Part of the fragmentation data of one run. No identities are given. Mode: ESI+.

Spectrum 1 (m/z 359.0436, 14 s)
[
80.940  0.008
96.920  0.015
104.995  0.013
132.005  0.009
134.017  0.008
158.017  0.011
176.038  0.009
178.011  0.016
178.055  0.007
188.920  0.008
199.991  0.078
204.023  0.033
216.919  0.007
217.056  0.008
220.968  0.009
228.025  0.009
232.905  0.012
233.046  0.008
234.890  0.008
237.027  0.011
243.033  0.009
255.035  0.028
257.045  0.018
269.049  0.201
270.050  0.018
271.067  0.020
283.031  0.012
287.068  0.029
301.042  0.100
302.036  0.008
311.888  0.009
313.044  0.009
315.065  0.028
323.035  0.008
341.011  0.010
359.044  1.000
]

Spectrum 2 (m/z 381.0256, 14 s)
[
80.942  0.040
112.894  0.049
164.929  0.044
198.861  0.040
199.992  0.279
203.053  0.992
204.057  0.045
216.886  0.033
248.900  0.046
255.030  0.058
267.035  0.037
269.047  0.051
323.022  0.122
324.839  0.043
333.962  0.033
335.111  0.031
337.045  0.143
340.868  0.066
353.035  0.048
372.821  0.039
381.026  1.000
]

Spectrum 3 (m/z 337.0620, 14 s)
[
80.947  0.028
90.976  0.032
92.122  0.015
96.918  0.017
113.093  0.018
132.004  0.023
149.991  0.014
154.880  0.019
158.963  0.053
172.981  0.018
173.142  0.018
175.047  0.017
177.057  0.014
190.982  0.016
191.042  0.035
198.107  0.016
202.768  0.023
203.055  0.087
204.025  0.127
204.082  0.029
204.955  0.017
216.919  0.018
217.055  0.019
218.005  0.015
218.926  0.014
220.939  0.017
221.095  0.016
233.050  0.033
247.069  0.026
248.051  0.015
268.862  0.017
279.057  0.073
280.058  0.028
280.889  0.020
291.052  0.021
337.062  1.000
]

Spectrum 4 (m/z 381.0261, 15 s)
[
82.942  0.092
96.919  0.030
153.006  0.036
153.985  0.032
164.926  0.043
198.859  0.038
199.991  0.125
203.054  1.000
204.026  0.042
214.899  0.034
223.019  0.031
255.034  0.117
283.027  0.041
323.020  0.059
337.039  0.072
368.945  0.031
379.002  0.035
381.025  0.808
]

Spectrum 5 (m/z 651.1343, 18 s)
[
301.037  0.035
315.080  1.000
316.082  0.113
359.043  0.595
360.047  0.125
651.131  0.342
]

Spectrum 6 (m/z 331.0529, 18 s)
[
80.047  0.016
114.064  0.024
125.987  0.020
129.007  0.019
156.035  0.020
170.014  0.025
181.069  0.019
182.011  0.020
197.060  0.025
198.129  0.020
199.072  0.020
203.054  0.046
211.070  0.100
212.103  0.016
216.024  0.024
225.051  0.098
226.055  0.016
243.068  0.167
251.035  0.049
258.953  0.021
261.068  0.049
263.061  0.016
263.089  0.018
269.045  0.131
271.026  0.020
284.097  0.021
287.056  0.167
287.115  0.036
288.066  0.016
288.154  0.128
305.031  0.020
305.066  0.116
309.030  0.018
323.078  0.016
329.032  0.017
331.054  1.000
]

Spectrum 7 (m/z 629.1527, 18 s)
[
315.080  0.133
337.062  1.000
338.065  0.126
629.150  0.074
]

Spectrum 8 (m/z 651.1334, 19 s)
[
315.080  1.000
316.083  0.133
337.059  0.048
359.044  0.772
360.049  0.080
651.135  0.303
]

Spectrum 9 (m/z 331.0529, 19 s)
[
128.002  0.030
143.014  0.018
157.101  0.018
165.035  0.016
167.081  0.014
167.997  0.016
170.063  0.014
172.028  0.015
176.075  0.018
181.067  0.018
188.997  0.014
199.079  0.024
200.027  0.015
203.057  0.031
207.044  0.033
209.015  0.016
211.104  0.025
212.082  0.015
213.052  0.015
225.055  0.041
226.061  0.015
243.066  0.075
251.036  0.019
261.078  0.031
269.039  0.031
271.134  0.016
277.089  0.017
286.818  0.015
287.056  0.170
288.059  0.014
288.124  0.015
288.159  0.038
305.066  0.153
307.083  0.019
328.652  0.014
331.054  1.000
]

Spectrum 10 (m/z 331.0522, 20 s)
[
130.015  0.010
139.006  0.009
144.038  0.016
147.014  0.012
150.978  0.012
154.026  0.009
162.014  0.010
162.046  0.009
181.026  0.008
199.076  0.009
207.047  0.021
208.111  0.011
211.067  0.010
213.940  0.014
217.088  0.009
223.043  0.010
225.055  0.066
239.993  0.012
241.050  0.019
243.067  0.026
244.081  0.010
247.058  0.009
251.026  0.009
261.080  0.031
262.126  0.014
269.049  0.030
270.173  0.010
279.087  0.020
287.056  0.139
287.122  0.022
288.160  0.026
305.068  0.158
306.068  0.010
323.069  0.011
328.084  0.013
331.054  1.000
]

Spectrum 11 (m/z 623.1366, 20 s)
[
227.927  0.043
248.919  0.055
267.942  0.045
269.936  0.092
287.055  0.168
289.942  0.068
309.954  0.048
329.953  0.066
331.050  1.000
331.956  0.051
332.048  0.097
333.947  0.064
337.059  0.043
349.055  0.124
393.969  0.094
415.972  0.072
475.990  0.057
477.990  0.139
540.009  0.374
558.017  0.093
623.136  0.347
]

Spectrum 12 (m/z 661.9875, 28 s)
[
203.057  0.068
269.049  0.116
315.089  0.669
316.078  0.065
353.027  0.082
354.030  0.072
359.039  0.058
366.109  0.055
367.005  0.109
375.005  0.321
381.026  0.082
382.055  0.123
415.959  0.082
448.122  0.109
460.974  0.078
474.030  0.082
478.986  0.092
482.939  0.126
490.981  0.096
529.040  0.096
545.096  0.116
555.280  0.068
556.991  0.092
622.033  0.205
659.144  0.102
659.989  1.000
]

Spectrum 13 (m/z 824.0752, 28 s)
[
176.070  0.067
202.123  0.058
203.054  0.325
205.086  0.081
293.097  0.206
294.152  0.119
315.083  0.275
353.026  0.096
361.025  0.072
388.086  0.110
389.977  0.122
398.747  0.099
402.994  0.087
460.768  0.070
468.006  0.072
480.947  0.072
516.941  0.055
532.995  0.093
534.260  0.084
614.526  0.119
628.113  0.072
631.039  0.075
631.878  0.159
642.121  0.090
644.009  1.000
645.007  0.101
645.099  0.084
652.110  0.067
658.026  0.081
665.548  0.072
689.076  0.070
690.004  0.113
696.112  0.122
776.022  0.081
799.999  0.067
804.016  0.075
]

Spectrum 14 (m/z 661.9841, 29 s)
[
155.045  0.124
203.050  0.118
245.087  0.094
278.999  0.088
292.989  0.060
305.199  0.076
315.037  0.079
315.083  0.623
337.060  0.227
350.957  0.063
358.852  0.121
360.051  0.079
369.000  0.073
375.000  0.069
412.080  0.060
416.822  0.073
476.206  0.060
486.953  0.088
495.034  0.091
495.877  0.118
497.053  0.103
499.104  0.051
539.966  0.085
541.022  0.054
553.072  0.048
561.094  0.085
581.495  0.112
604.195  0.057
622.035  0.293
628.116  0.060
659.891  0.094
659.979  1.000
660.041  0.069
]

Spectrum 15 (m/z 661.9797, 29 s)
[
169.069  0.073
170.098  0.113
179.036  0.087
299.949  0.081
315.091  0.255
353.090  0.071
359.044  0.257
366.135  0.115
368.987  0.071
375.015  0.087
387.023  0.047
394.039  0.066
398.881  0.092
403.007  0.050
405.007  0.052
417.163  0.047
441.991  0.050
456.030  0.071
468.927  0.087
478.981  0.066
479.917  0.047
506.038  0.084
534.623  0.071
536.051  0.050
538.923  0.068
544.916  0.076
545.022  0.071
601.062  0.079
603.076  0.102
620.001  0.123
622.025  0.220
659.977  1.000
660.040  0.071
661.985  0.094
]

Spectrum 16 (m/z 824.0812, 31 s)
[
185.033  0.062
203.052  0.317
207.101  0.114
227.071  0.173
236.094  0.111
329.997  0.091
478.984  0.124
502.956  0.088
523.522  0.114
542.760  0.078
566.929  0.085
571.029  0.137
606.143  0.177
620.042  0.062
643.958  0.075
644.014  1.000
644.874  0.069
645.003  0.330
647.875  0.105
651.475  0.134
657.993  0.085
676.965  0.062
689.074  0.098
693.536  0.095
727.025  0.072
736.068  0.078
743.871  0.131
754.940  0.105
777.952  0.059
786.958  0.062
791.078  0.078
814.253  0.062
]

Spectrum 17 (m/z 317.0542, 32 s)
[
82.942  0.043
140.061  0.062
154.016  0.048
166.087  0.053
196.104  0.038
210.909  0.054
252.991  0.037
257.081  0.123
315.079  1.000
317.057  0.051
]

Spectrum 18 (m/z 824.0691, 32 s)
[
164.919  0.079
189.094  0.061
201.076  0.061
203.050  0.370
204.066  0.106
206.065  0.083
236.741  0.061
264.975  0.054
315.087  0.233
316.141  0.056
361.020  0.059
383.110  0.102
460.760  0.061
491.517  0.054
516.941  0.158
526.945  0.065
577.011  0.102
585.030  0.102
595.901  0.061
609.024  0.077
618.043  0.074
624.225  0.088
633.866  0.056
641.059  0.068
644.012  1.000
645.036  0.149
645.117  0.061
645.554  0.074
648.924  0.074
658.867  0.074
690.878  0.070
721.026  0.061
722.932  0.072
724.666  0.074
727.031  0.061
733.037  0.061
]

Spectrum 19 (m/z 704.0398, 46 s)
[
220.035  0.031
297.944  0.042
353.028  0.046
418.048  0.030
457.003  0.039
497.946  0.034
627.573  0.036
643.940  0.031
644.013  1.000
645.018  0.231
646.018  0.072
656.834  0.032
]

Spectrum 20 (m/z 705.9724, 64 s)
[
82.943  0.037
135.005  0.046
282.969  0.059
285.043  0.039
344.967  0.042
366.050  0.034
407.074  0.033
409.057  0.033
411.904  0.040
594.869  0.047
600.972  0.033
602.026  0.053
644.010  1.000
645.005  0.126
705.974  0.119
]

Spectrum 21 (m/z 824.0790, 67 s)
[
80.950  0.087
202.079  0.055
203.052  0.161
226.148  0.074
416.943  0.051
460.979  0.037
471.083  0.056
471.791  0.035
480.892  0.039
506.700  0.035
524.904  0.037
543.985  0.074
546.807  0.039
622.021  0.087
640.949  0.039
644.012  1.000
645.013  0.129
649.995  0.043
666.501  0.032
670.028  0.051
691.058  0.031
713.953  0.039
724.990  0.045
728.967  0.051
742.102  0.032
752.880  0.031
772.803  0.031
807.810  0.037
814.871  0.045
]

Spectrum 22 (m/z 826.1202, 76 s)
[
187.786  0.039
188.070  0.231
189.068  0.031
190.068  0.047
204.063  0.040
205.098  0.101
206.098  0.072
208.248  0.031
314.674  0.030
324.805  0.043
401.003  0.031
414.985  0.036
523.033  0.034
599.852  0.030
622.028  1.000
623.035  0.273
624.043  0.040
625.039  0.039
644.002  0.097
654.773  0.036
671.031  0.045
725.927  0.033
779.887  0.035
]

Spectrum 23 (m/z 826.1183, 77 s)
[
146.059  0.036
188.069  0.168
189.071  0.040
203.048  0.039
205.097  0.289
212.830  0.030
410.049  0.030
477.991  0.033
540.005  0.053
622.032  1.000
623.030  0.118
644.010  0.051
]

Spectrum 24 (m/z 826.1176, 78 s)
[
89.110  0.031
175.032  0.033
188.068  0.217
205.097  0.272
249.062  0.031
353.224  0.045
474.387  0.031
540.004  0.048
558.018  0.031
622.026  1.000
623.035  0.114
644.008  0.117
]

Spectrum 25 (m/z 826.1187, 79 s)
[
146.062  0.043
188.072  0.164
205.097  0.343
206.096  0.080
475.996  0.033
622.029  1.000
623.030  0.109
644.008  0.048
]

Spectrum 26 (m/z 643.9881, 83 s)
[
336.996  0.366
398.031  0.183
431.046  0.176
436.955  0.153
469.076  0.206
476.078  0.183
510.024  1.000
524.062  0.160
541.492  0.321
546.922  0.282
552.530  0.160
553.011  0.183
557.048  0.191
575.012  0.214
583.247  0.229
597.749  0.221
622.023  0.145
632.623  0.130
635.178  0.214
641.004  0.260
]

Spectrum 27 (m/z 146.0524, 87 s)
[
91.058  0.274
118.064  1.000
134.961  0.131
]

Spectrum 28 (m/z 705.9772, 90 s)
[
84.081  0.038
120.983  0.036
135.001  0.045
369.062  0.035
414.801  0.038
500.176  0.043
513.955  0.047
599.000  0.031
617.070  0.031
644.010  1.000
645.005  0.208
645.080  0.038
646.808  0.036
705.976  0.141
]

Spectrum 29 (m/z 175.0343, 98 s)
[
90.964  0.083
100.990  0.052
102.934  0.063
106.994  0.065
114.090  0.076
128.018  0.067
132.002  0.054
132.047  0.052
133.926  0.063
133.959  0.110
141.958  0.061
151.038  0.079
151.938  0.094
155.983  0.106
157.142  0.079
158.002  0.175
175.034  1.000
]

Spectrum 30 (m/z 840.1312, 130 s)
[
223.088  0.058
223.123  0.050
226.944  0.042
274.089  0.058
322.964  0.077
332.947  0.054
336.922  0.054
344.086  0.046
358.888  0.066
379.135  0.054
388.841  0.058
392.090  0.054
438.796  0.044
486.051  0.064
495.144  0.042
495.917  0.087
522.871  0.042
539.766  0.039
581.046  0.064
608.830  0.052
629.270  0.058
633.919  0.050
641.018  0.037
643.828  0.054
644.018  1.000
644.919  0.056
645.012  0.324
645.948  0.079
646.003  0.141
652.853  0.044
709.844  0.060
730.912  0.048
736.920  0.037
800.852  0.058
822.041  0.062
837.925  0.054
]

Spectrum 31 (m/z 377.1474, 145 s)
[
85.049  0.123
172.087  0.104
181.021  0.132
188.912  0.053
198.069  0.094
218.138  0.116
243.043  0.123
243.086  0.214
244.089  0.097
278.911  0.076
291.045  0.066
310.957  0.066
316.133  0.072
319.070  0.104
358.083  0.094
361.184  0.063
377.150  1.000
]

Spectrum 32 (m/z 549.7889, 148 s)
[
110.070  0.114
159.094  0.108
165.081  0.031
170.074  0.026
175.121  0.117
199.068  0.031
201.120  0.025
225.124  0.028
246.109  0.024
254.155  0.033
270.121  0.024
275.094  0.028
277.087  0.024
288.201  0.024
296.143  0.068
299.106  0.030
316.132  0.027
324.147  0.166
325.156  0.025
339.134  0.025
350.097  0.034
369.981  0.028
390.925  0.045
392.473  0.024
402.289  0.035
402.903  0.029
408.989  0.039
431.307  0.024
433.992  0.033
435.168  0.027
446.184  0.024
488.320  0.040
500.889  0.039
506.291  0.045
541.278  0.026
549.790  1.000
]

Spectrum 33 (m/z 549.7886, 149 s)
[
110.071  0.114
130.063  0.047
138.069  0.050
139.877  0.036
158.093  0.047
159.094  0.124
193.071  0.045
201.123  0.048
206.115  0.027
229.135  0.035
263.107  0.042
271.027  0.041
271.109  0.024
296.152  0.095
315.982  0.025
324.142  0.026
329.061  0.039
329.960  0.051
339.130  0.025
353.921  0.048
375.334  0.030
384.253  0.040
412.985  0.034
439.011  0.036
462.996  0.027
463.734  0.030
473.239  0.038
479.977  0.023
481.250  0.038
488.318  0.036
506.825  0.042
528.783  0.027
541.279  0.030
542.241  0.022
543.312  0.028
549.785  1.000
]

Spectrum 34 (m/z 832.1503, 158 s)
[
205.061  0.082
207.085  0.042
211.135  1.000
212.142  0.086
213.134  0.121
229.142  0.079
259.085  0.065
274.087  0.056
301.975  0.072
352.056  0.047
429.328  0.058
436.986  0.072
517.887  0.070
542.959  0.058
581.977  0.049
582.961  0.068
586.807  0.054
616.803  0.072
617.005  0.072
623.043  0.061
643.104  0.044
643.936  0.063
644.016  0.235
645.034  0.042
645.921  0.042
655.090  0.065
665.797  0.075
666.056  0.047
697.017  0.058
698.833  0.084
706.821  0.075
711.871  0.042
717.004  0.098
740.940  0.056
772.933  0.044
782.345  0.070
]

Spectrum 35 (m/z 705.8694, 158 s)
[
101.069  0.068
135.004  0.072
191.116  0.051
197.043  0.074
201.126  0.129
204.087  0.083
228.129  0.078
256.080  0.053
274.093  0.070
276.057  0.087
300.201  0.051
301.191  0.051
322.794  0.059
341.179  0.074
383.785  0.081
385.958  0.057
410.234  0.053
431.238  0.070
452.840  0.093
471.030  0.051
491.276  0.078
549.889  0.061
559.104  0.064
564.125  0.104
567.986  0.064
588.888  0.070
612.318  0.089
621.028  0.061
626.946  0.089
644.011  1.000
645.010  0.131
649.323  0.068
655.388  0.114
660.133  0.059
667.905  0.076
675.242  0.068
]

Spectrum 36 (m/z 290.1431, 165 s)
[
90.973  0.179
132.059  0.075
149.091  0.059
155.086  0.075
160.056  0.170
166.101  0.140
168.144  0.098
197.015  0.246
209.100  0.064
215.025  0.084
216.069  0.101
220.034  0.092
223.118  0.067
226.124  0.162
235.095  0.070
239.151  0.067
244.139  0.053
253.184  0.078
272.141  0.073
275.127  0.098
278.033  0.061
284.921  0.064
290.143  1.000
]

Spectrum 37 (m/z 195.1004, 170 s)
[
135.044  0.067
174.012  0.108
195.098  1.000
]

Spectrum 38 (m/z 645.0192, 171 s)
[
137.069  0.299
269.957  0.322
293.783  0.494
301.119  0.264
316.105  0.218
398.766  0.276
457.249  0.230
465.186  0.517
470.917  0.437
492.794  0.333
495.847  0.310
496.174  1.000
497.192  0.620
506.817  0.276
546.833  0.218
579.960  0.241
581.159  0.322
583.038  0.253
587.267  0.310
589.234  0.517
591.206  0.310
598.748  0.195
607.196  0.322
623.037  0.287
642.221  0.195
642.374  0.931
643.002  0.322
645.014  0.908
]

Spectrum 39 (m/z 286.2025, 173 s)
[
85.026  0.203
86.031  0.009
97.099  0.009
111.116  0.009
125.098  0.024
153.008  0.010
181.994  0.014
184.040  0.009
194.991  0.008
200.932  0.008
224.112  0.009
227.132  0.168
228.136  0.023
235.055  0.010
235.134  0.010
235.870  0.008
240.192  0.008
240.905  0.007
246.147  0.010
254.881  0.009
286.204  1.000
]

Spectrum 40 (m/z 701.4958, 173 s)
[
213.084  0.035
222.015  0.049
274.076  0.044
312.931  0.033
356.200  0.045
436.789  0.035
474.786  0.036
488.141  0.043
489.837  0.040
495.006  0.059
555.754  0.034
569.482  0.062
574.961  0.033
604.466  0.036
613.926  0.033
619.674  0.033
641.008  0.043
644.011  1.000
644.079  0.040
644.128  0.046
645.013  0.116
650.003  0.041
651.201  0.031
661.088  0.035
701.491  0.371
]

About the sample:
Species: Homo sapiens
MS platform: maXis
Dataset: DrugMetabolism
Accession: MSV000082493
